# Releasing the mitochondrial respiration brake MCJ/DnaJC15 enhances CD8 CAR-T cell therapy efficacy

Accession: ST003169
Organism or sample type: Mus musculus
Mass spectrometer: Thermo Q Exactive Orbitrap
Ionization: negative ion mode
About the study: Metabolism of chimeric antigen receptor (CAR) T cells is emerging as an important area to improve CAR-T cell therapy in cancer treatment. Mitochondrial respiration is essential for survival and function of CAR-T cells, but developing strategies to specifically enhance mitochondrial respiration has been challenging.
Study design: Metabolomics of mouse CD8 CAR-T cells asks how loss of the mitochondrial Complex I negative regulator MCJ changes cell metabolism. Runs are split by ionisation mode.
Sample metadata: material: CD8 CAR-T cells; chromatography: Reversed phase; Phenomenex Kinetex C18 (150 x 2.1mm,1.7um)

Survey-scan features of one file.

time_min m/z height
0.05 217.003 9.0e5
0.05 116.929 8.3e5
0.06 145.963 1.4e6
0.11 217.003 8.0e5
0.14 116.928 8.3e5
0.15 202.987 8.7e5
0.15 217.003 8.1e5
0.15 116.929 8.1e5
0.21 202.987 7.0e5
0.23 202.987 7.0e5
0.27 116.929 8.2e5
0.28 145.963 1.4e6
0.29 116.929 7.9e5
0.29 202.987 6.5e5
0.31 116.929 7.8e5
0.40 145.963 1.3e6
0.43 116.929 7.5e5
0.50 116.929 7.5e5
0.58 94.925 1.0e6
0.59 132.030 3.3e6
0.59 134.895 2.5e6
0.59 88.988 1.6e6
0.59 136.892 7.6e5
0.60 96.970 8.4e5
0.61 163.840 8.3e6
0.61 165.837 7.9e6
0.61 167.834 2.6e6
0.61 128.035 1.7e6
0.61 343.995 1.3e6
0.61 146.046 1.3e7
0.61 132.030 9.7e6
0.61 88.988 7.2e6
0.61 96.970 9.1e5
0.62 132.030 1.1e7
0.62 164.839 4.7e6
0.62 425.081 8.9e5
0.62 324.094 7.9e5
0.62 94.925 2.8e6
0.63 162.842 7.0e6
0.63 160.842 1.4e6
0.63 168.832 1.1e6
0.63 146.867 1.0e6
0.63 144.870 9.1e5
0.63 216.099 5.5e6
0.63 150.887 1.5e6
0.63 162.839 1.5e6
0.63 197.808 6.3e5
0.64 154.881 1.3e6
0.64 274.058 6.8e5
0.64 92.928 3.3e7
0.64 94.925 2.1e7
0.64 268.801 1.4e7
0.64 102.957 1.2e7
0.64 270.798 8.8e6
0.64 266.804 8.8e6
0.64 326.760 4.5e6
0.64 502.633 4.0e6
0.64 444.674 3.9e6
0.64 328.757 3.8e6
0.64 96.922 3.6e6
0.64 560.591 3.4e6
0.64 442.677 3.3e6
0.64 152.884 3.2e6
0.64 384.718 3.1e6
0.64 500.636 3.0e6
0.64 386.715 2.9e6
0.64 272.795 2.9e6
0.64 208.845 2.7e6
0.64 504.630 2.7e6
0.64 324.763 2.6e6
0.64 446.671 2.5e6
0.64 558.594 2.2e6
0.64 212.839 2.0e6
0.64 388.712 1.8e6
0.64 330.754 1.7e6
0.64 564.585 1.3e6
0.64 382.721 1.3e6
0.65 278.830 4.6e6
0.65 276.833 3.6e6
0.65 218.874 2.1e6
0.65 280.827 2.1e6
0.65 220.871 1.8e6
0.65 344.820 1.2e6
0.65 124.007 9.8e5
0.65 336.788 9.3e5
0.65 462.735 8.9e5
0.65 588.681 7.9e5
0.65 530.722 7.8e5
0.65 160.915 7.5e5
0.65 404.776 7.4e5
0.65 464.732 7.2e5
0.65 334.792 6.8e5
0.65 590.678 6.8e5
0.65 580.649 6.4e5
0.65 288.859 4.6e6
0.65 286.862 4.5e6
0.65 356.846 1.7e6
0.65 290.856 1.4e6
0.65 482.792 1.3e6
0.65 346.817 1.2e6
